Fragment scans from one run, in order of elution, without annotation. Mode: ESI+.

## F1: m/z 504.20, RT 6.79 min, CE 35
dominant:
162.10
intermediate:
161.38
minor:
144.09

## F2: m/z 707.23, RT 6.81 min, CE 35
dominant:
365.14
intermediate:
534.24

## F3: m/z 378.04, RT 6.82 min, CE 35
dominant:
309.24, 309.98
intermediate:
308.11, 310.96

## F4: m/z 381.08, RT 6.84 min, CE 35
dominant:
311.92
intermediate:
312.94, 314.00

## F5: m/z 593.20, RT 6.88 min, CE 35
dominant:
284.93, 404.88, 440.87, 442.94, 447.18, 460.85
intermediate:
308.93, 311.14, 328.85, 416.79, 429.20, 440.17, 574.87
minor:
231.01, 249.00, 272.96, 387.03, 412.96, 448.18, 574.07

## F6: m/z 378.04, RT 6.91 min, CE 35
dominant:
309.96
intermediate:
308.97, 310.95
minor:
308.00

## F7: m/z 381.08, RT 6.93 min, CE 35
dominant:
311.87
intermediate:
289.98, 312.95, 313.95

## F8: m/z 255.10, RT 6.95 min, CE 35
dominant:
123.02
intermediate:
124.03

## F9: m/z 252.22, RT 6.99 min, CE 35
dominant:
207.04
intermediate:
175.18, 208.06

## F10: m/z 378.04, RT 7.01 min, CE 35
dominant:
309.23, 309.98
intermediate:
307.99, 310.94

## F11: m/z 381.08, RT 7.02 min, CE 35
dominant:
311.96
intermediate:
312.93, 313.96

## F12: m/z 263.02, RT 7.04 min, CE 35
dominant:
227.03, 244.96
intermediate:
147.99, 185.10, 203.00, 217.09, 228.01, 246.03
minor:
187.08, 199.03, 226.41

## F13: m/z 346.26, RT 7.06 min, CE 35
dominant:
119.01, 136.06, 215.11, 218.92, 226.21, 245.11, 246.23, 249.02, 250.14, 251.02, 301.15, 309.82, 326.97, 328.09, 328.97, 330.11, 336.41
intermediate:
132.09, 187.17, 205.04, 241.04, 242.09, 244.18, 255.92, 257.01, 264.06, 266.08, 273.07, 276.96, 277.95, 279.13, 300.33, 302.10, 304.05, 324.93, 337.37

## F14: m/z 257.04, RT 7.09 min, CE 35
dominant:
159.99
intermediate:
161.04, 162.04, 177.97, 229.11
minor:
228.49

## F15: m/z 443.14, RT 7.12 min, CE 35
dominant:
233.05
intermediate:
407.01

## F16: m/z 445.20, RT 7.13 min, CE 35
dominant:
245.11
intermediate:
246.09, 314.11
minor:
427.11

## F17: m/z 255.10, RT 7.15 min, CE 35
dominant:
123.07
intermediate:
124.07

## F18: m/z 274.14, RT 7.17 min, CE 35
dominant:
155.11, 199.05, 230.10, 256.23
intermediate:
98.03, 126.07, 154.27, 156.12, 157.04, 159.02, 171.05, 201.18, 212.10, 231.11, 257.21
minor:
84.06, 142.21, 200.18, 213.14, 217.19, 228.21

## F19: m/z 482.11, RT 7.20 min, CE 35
dominant:
308.09, 353.04
intermediate:
179.04, 309.09, 354.05, 407.06

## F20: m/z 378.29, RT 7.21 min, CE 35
dominant:
130.07, 309.93
intermediate:
308.98, 310.94
minor:
307.98, 360.05

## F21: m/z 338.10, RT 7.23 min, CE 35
dominant:
308.06
intermediate:
130.08, 191.13, 209.03, 309.17, 320.04
minor:
131.07, 179.05

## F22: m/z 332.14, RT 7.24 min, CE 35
dominant:
314.11
intermediate:
152.11, 170.05, 315.19
minor:
108.04, 123.10

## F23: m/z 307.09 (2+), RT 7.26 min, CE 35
dominant:
130.00, 179.05, 242.89, 269.82, 275.50, 298.68, 355.06, 484.08
intermediate:
130.95, 162.08, 233.06, 270.84, 276.15, 280.07, 287.98, 289.08, 290.11, 299.70, 356.09, 357.19, 381.12, 409.10, 485.01, 486.13, 538.13
minor:
231.18, 243.84, 244.61, 260.79, 382.07, 539.31

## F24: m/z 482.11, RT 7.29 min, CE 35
dominant:
308.06, 353.02
intermediate:
179.05, 309.10, 354.02, 440.01
minor:
407.13

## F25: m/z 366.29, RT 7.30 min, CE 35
dominant:
249.06
intermediate:
250.02

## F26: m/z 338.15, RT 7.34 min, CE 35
dominant:
118.01, 209.06, 308.05
intermediate:
191.24, 309.05, 320.03
minor:
130.08, 131.11, 179.13, 192.15, 233.07, 241.15, 249.01, 297.15, 302.08, 320.98

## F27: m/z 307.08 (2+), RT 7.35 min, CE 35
dominant:
130.04, 179.06, 269.75, 275.59, 298.73, 355.10, 484.13
intermediate:
162.10, 242.54, 243.22, 244.18, 270.66, 276.34, 298.11, 299.72, 356.07, 357.14, 381.17, 409.13, 485.14, 486.03, 538.11, 539.17
minor:
131.08, 231.13, 233.12, 260.90, 288.55, 289.22, 290.01, 410.23

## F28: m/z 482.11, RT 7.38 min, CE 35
dominant:
308.11, 353.04, 439.95, 442.02
intermediate:
179.09, 309.08, 354.04, 440.97, 457.65
minor:
406.97

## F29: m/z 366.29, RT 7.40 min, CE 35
dominant:
249.04
intermediate:
250.02
minor:
173.04

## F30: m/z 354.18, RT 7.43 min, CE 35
dominant:
118.04
minor:
236.03, 258.03, 287.12, 321.02

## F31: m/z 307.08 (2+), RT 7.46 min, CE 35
dominant:
130.02, 162.08, 179.04, 233.10, 242.81, 269.70, 275.71, 289.00, 298.53, 299.33, 355.09, 484.06
intermediate:
131.04, 201.92, 243.98, 245.12, 265.94, 270.69, 276.69, 290.03, 356.07, 357.12, 381.06, 409.01, 485.21, 538.14
minor:
144.06, 177.16, 231.06, 264.96, 280.09, 288.05, 411.19, 466.12, 486.24, 539.14

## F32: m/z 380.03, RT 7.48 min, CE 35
dominant:
219.03, 310.99, 311.96
intermediate:
309.97, 313.09
minor:
202.10, 363.17

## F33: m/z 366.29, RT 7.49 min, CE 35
dominant:
249.01
intermediate:
250.13

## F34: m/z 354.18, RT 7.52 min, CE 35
dominant:
118.03
intermediate:
257.12, 258.08, 287.15, 334.97
minor:
237.07, 309.07, 320.98

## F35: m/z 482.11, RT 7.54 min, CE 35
dominant:
308.07, 353.03, 439.97, 441.94
intermediate:
179.04, 309.15, 440.97, 457.51
minor:
162.12, 354.04, 407.04, 458.77, 459.64

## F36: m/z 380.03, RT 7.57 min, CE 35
dominant:
219.12, 310.96, 311.95
intermediate:
202.08, 309.94, 313.04
minor:
336.03, 362.86

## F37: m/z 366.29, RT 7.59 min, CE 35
dominant:
249.06
intermediate:
250.05

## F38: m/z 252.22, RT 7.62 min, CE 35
dominant:
154.24, 207.13
intermediate:
118.06, 155.29, 175.05, 183.26, 184.15, 208.08, 233.19, 234.92
minor:
174.10, 195.09, 205.11

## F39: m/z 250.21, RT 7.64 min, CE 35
dominant:
114.95, 154.03, 172.99
intermediate:
101.06, 117.11, 173.99, 174.97, 183.15, 230.93

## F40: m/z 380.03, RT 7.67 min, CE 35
dominant:
219.07, 309.99, 310.95, 311.94
intermediate:
312.97
minor:
335.93

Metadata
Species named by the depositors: Lotus japonicus
Mass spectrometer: LTQ-FT (Thermo Fisher Scientific)
Sample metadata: organism: Lotus japonicus; ecotype: B-129; tissue: flower
Study: Metabolic profiling of flavonoids in Lotus japonicus
